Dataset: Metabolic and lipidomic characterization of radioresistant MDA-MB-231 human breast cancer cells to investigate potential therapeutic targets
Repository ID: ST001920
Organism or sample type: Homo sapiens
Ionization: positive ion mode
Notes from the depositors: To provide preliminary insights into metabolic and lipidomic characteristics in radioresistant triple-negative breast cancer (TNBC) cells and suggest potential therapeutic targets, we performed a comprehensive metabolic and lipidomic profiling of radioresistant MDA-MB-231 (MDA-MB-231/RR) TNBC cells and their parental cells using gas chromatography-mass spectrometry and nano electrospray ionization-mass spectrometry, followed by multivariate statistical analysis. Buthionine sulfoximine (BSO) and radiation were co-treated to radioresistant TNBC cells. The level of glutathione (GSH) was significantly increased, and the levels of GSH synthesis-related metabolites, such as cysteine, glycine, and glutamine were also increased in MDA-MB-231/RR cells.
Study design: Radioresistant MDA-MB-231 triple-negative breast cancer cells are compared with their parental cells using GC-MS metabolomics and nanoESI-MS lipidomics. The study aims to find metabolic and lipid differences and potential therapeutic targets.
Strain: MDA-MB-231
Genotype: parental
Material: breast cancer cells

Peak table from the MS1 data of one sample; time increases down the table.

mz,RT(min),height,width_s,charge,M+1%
775.4,1.31,2.2e4,1,-,-
796.5,1.31,2.0e4,8,-,-
822.0,1.31,1.8e4,7,-,-
812.4,1.31,1.7e4,4,1,76
816.9,1.31,2.9e4,3,-,-
532.2,1.31,2.7e4,6,-,-
564.1,1.31,1.8e4,6,-,-
537.3,1.31,1.6e4,4,-,-
822.4,1.31,1.5e4,3,-,-
640.9,1.31,2.7e4,5,-,-
831.9,1.31,2.2e4,4,-,-
986.2,1.31,2.1e4,6,-,-
533.2,1.31,1.7e4,3,-,-
766.4,1.31,1.6e4,4,-,-
785.4,1.31,2.9e4,10,-,-
721.3,1.31,2.4e4,3,1,43
985.6,1.31,2.1e4,3,-,-
773.2,1.31,1.9e4,5,-,-
747.5,1.31,1.9e4,7,-,-
562.7,1.31,1.8e4,1,-,-
896.3,1.31,1.5e4,1,-,-
809.6,1.31,2.0e4,6,-,-
623.2,1.31,1.8e4,7,-,-
1042.0,1.31,1.7e4,3,-,-
756.6,1.31,1.5e4,2,-,-
610.2,1.32,2.8e4,7,-,-
719.6,1.32,1.6e4,6,-,-
805.9,1.32,1.6e4,4,-,-
822.4,1.32,1.8e4,3,-,-
1026.1,1.32,1.5e4,3,-,-
577.9,1.32,2.1e4,4,-,-
806.4,1.32,1.9e4,5,-,-
639.3,1.32,1.6e4,16,-,-
734.8,1.32,2.7e4,3,-,-
719.5,1.32,2.0e4,9,-,-
825.5,1.32,1.8e4,12,-,-
657.2,1.32,1.7e4,2,-,-
1041.6,1.32,1.5e4,7,-,-
616.9,1.32,1.5e4,8,-,-
1091.1,1.33,1.9e4,1,-,-
822.9,1.33,1.9e4,17,-,-
642.4,1.33,1.9e4,2,1,57
1169.5,1.33,1.9e4,4,-,-
840.2,1.33,1.9e4,2,-,-
591.1,1.33,1.9e4,4,-,-
687.0,1.33,1.8e4,4,-,-
780.5,1.33,1.7e4,5,1,77
1070.7,1.33,1.6e4,6,1,100
838.7,1.33,1.6e4,3,-,-
828.8,1.33,1.6e4,2,1,70
687.6,1.33,1.5e4,2,-,-
805.5,1.33,2.6e4,3,-,-
1034.5,1.33,2.3e4,5,-,-
834.3,1.33,2.3e4,4,-,-
607.9,1.33,2.1e4,3,-,-
831.7,1.33,1.8e4,11,-,-
1072.1,1.33,1.8e4,5,-,-
791.4,1.33,1.8e4,8,1,71
960.9,1.33,1.6e4,3,-,-
797.7,1.33,1.6e4,4,-,-
596.4,1.33,1.6e4,1,-,-
777.2,1.33,1.6e4,7,-,-
632.8,1.33,1.5e4,5,-,-
597.4,1.33,1.5e4,4,-,-
817.2,1.33,3.1e4,10,-,-
825.0,1.33,2.8e4,4,1,52
609.8,1.33,2.8e4,5,-,-
798.6,1.33,2.6e4,2,-,-
591.8,1.33,2.0e4,1,-,-
811.4,1.33,2.0e4,3,-,-
614.9,1.33,2.0e4,9,-,-
626.0,1.33,1.8e4,9,-,-
750.4,1.33,1.8e4,5,-,-
792.9,1.33,1.7e4,6,-,-
564.2,1.33,1.7e4,8,-,-
639.4,1.33,1.7e4,7,-,-
756.5,1.33,1.6e4,1,-,-
590.4,1.33,1.5e4,2,-,-
799.7,1.33,2.5e4,11,-,-
895.5,1.33,2.4e4,10,-,-
783.6,1.33,2.3e4,9,-,-
720.9,1.33,2.1e4,2,-,-
627.7,1.33,1.9e4,11,-,-
625.6,1.33,1.7e4,8,-,-
1168.2,1.33,1.7e4,9,-,-
1055.7,1.33,1.5e4,3,-,-
614.3,1.33,1.5e4,6,-,-
766.2,1.33,1.5e4,1,-,-
576.5,1.33,2.5e4,7,-,-
703.4,1.33,2.1e4,5,-,-
685.0,1.33,2.1e4,1,-,-
591.0,1.33,1.9e4,1,-,-
687.3,1.33,1.8e4,4,-,-
768.2,1.33,1.8e4,1,-,-
521.7,1.33,1.7e4,2,-,-
642.3,1.33,1.6e4,18,-,-
625.0,1.34,2.5e4,7,-,-
985.3,1.34,2.4e4,8,1,93
830.8,1.34,2.1e4,7,-,-
607.3,1.34,2.0e4,1,-,-
579.6,1.34,1.8e4,6,-,-
1039.9,1.34,1.7e4,3,-,-
508.9,1.34,1.6e4,1,-,-
480.6,1.34,1.5e4,6,-,-
835.5,1.34,2.1e4,10,-,-
617.0,1.34,1.8e4,3,-,-
843.4,1.34,1.7e4,3,-,-
631.1,1.34,1.7e4,4,-,-
565.0,1.34,1.6e4,4,-,-
1040.5,1.34,1.5e4,2,-,-
820.5,1.34,3.1e4,3,-,-
784.4,1.34,2.9e4,4,-,-
821.1,1.34,2.8e4,2,1,70
824.5,1.34,2.4e4,8,-,-
703.4,1.34,2.0e4,8,-,-
579.9,1.34,2.0e4,6,-,-
809.8,1.34,1.8e4,1,-,-
606.7,1.34,1.7e4,6,-,-
566.1,1.34,1.5e4,4,-,-
896.1,1.34,2.8e4,6,-,-
758.0,1.34,2.4e4,2,-,-
626.9,1.34,2.4e4,15,-,-
944.1,1.34,2.1e4,4,1,58
1033.4,1.34,2.0e4,7,1,75
763.5,1.34,1.7e4,8,-,-
582.8,1.34,1.7e4,4,-,-
1033.4,1.34,1.7e4,2,1,93
633.1,1.34,1.6e4,4,-,-
816.4,1.34,2.8e4,8,-,-
626.9,1.34,2.8e4,8,1,46
585.1,1.34,2.4e4,10,-,-
1035.5,1.34,2.2e4,13,1,90
810.8,1.34,2.0e4,2,-,-
896.2,1.34,2.0e4,1,-,-
815.6,1.34,1.9e4,1,-,-
796.5,1.34,1.8e4,10,-,-
842.7,1.34,1.6e4,1,-,-
1026.7,1.34,1.6e4,2,-,-
706.5,1.35,2.4e4,9,-,-
592.2,1.35,2.3e4,3,-,-
784.2,1.35,2.1e4,1,-,-
630.8,1.35,1.8e4,8,-,-
813.0,1.35,1.6e4,1,-,-
504.6,1.35,1.6e4,2,-,-
790.2,1.35,2.7e4,4,-,-
1035.9,1.35,2.2e4,17,-,-
795.4,1.35,2.0e4,7,-,-
794.5,1.35,2.0e4,7,-,-
642.0,1.35,2.0e4,10,-,-
1038.5,1.35,1.8e4,7,-,-
600.8,1.35,1.5e4,4,-,-
744.5,1.35,1.7e4,8,-,-
792.6,1.35,1.7e4,4,-,-
1069.3,1.35,1.5e4,1,1,78
746.6,1.35,2.8e4,4,-,-
508.6,1.35,2.3e4,4,-,-
812.5,1.35,1.9e4,8,-,-
707.4,1.35,1.7e4,4,-,-
686.2,1.35,1.7e4,12,-,-
831.1,1.35,1.6e4,4,-,-
677.2,1.35,1.6e4,8,1,65
1009.7,1.35,2.9e4,6,-,-
615.1,1.35,2.7e4,3,-,-
805.3,1.35,2.5e4,4,-,-
810.5,1.35,2.2e4,5,-,-
986.8,1.35,1.7e4,2,-,-
840.9,1.35,1.5e4,2,-,-
1043.0,1.35,1.5e4,2,-,-
762.2,1.36,2.7e4,4,-,-
564.3,1.36,2.5e4,6,-,-
624.9,1.36,2.4e4,3,-,-
707.7,1.36,2.3e4,3,-,-
834.1,1.36,2.0e4,2,-,-
780.5,1.36,2.0e4,4,-,-
617.1,1.36,1.8e4,6,-,-
775.7,1.36,1.7e4,9,-,-
575.6,1.36,1.6e4,3,-,-
614.1,1.36,1.6e4,4,-,-
718.5,1.36,2.4e4,7,-,-
577.0,1.36,2.2e4,9,-,-
684.2,1.36,2.1e4,4,-,-
676.8,1.36,1.5e4,3,-,-
594.2,1.36,2.8e4,6,-,-
594.2,1.36,2.7e4,7,-,-
1053.7,1.36,2.3e4,2,-,-
612.9,1.36,2.1e4,7,1,60
625.6,1.36,2.0e4,3,-,-
598.3,1.36,1.8e4,5,-,-
813.4,1.36,1.7e4,6,-,-
959.8,1.36,1.6e4,2,1,64
1169.3,1.36,1.6e4,5,-,-
522.5,1.36,1.6e4,3,-,-
612.1,1.36,2.2e4,3,-,-
826.5,1.36,2.2e4,4,-,-
792.4,1.36,1.9e4,5,-,-
624.7,1.36,1.9e4,9,-,-
643.0,1.36,2.5e4,1,1,32
720.9,1.36,2.5e4,1,1,43
706.6,1.36,2.3e4,4,-,-
759.3,1.36,2.2e4,2,-,-
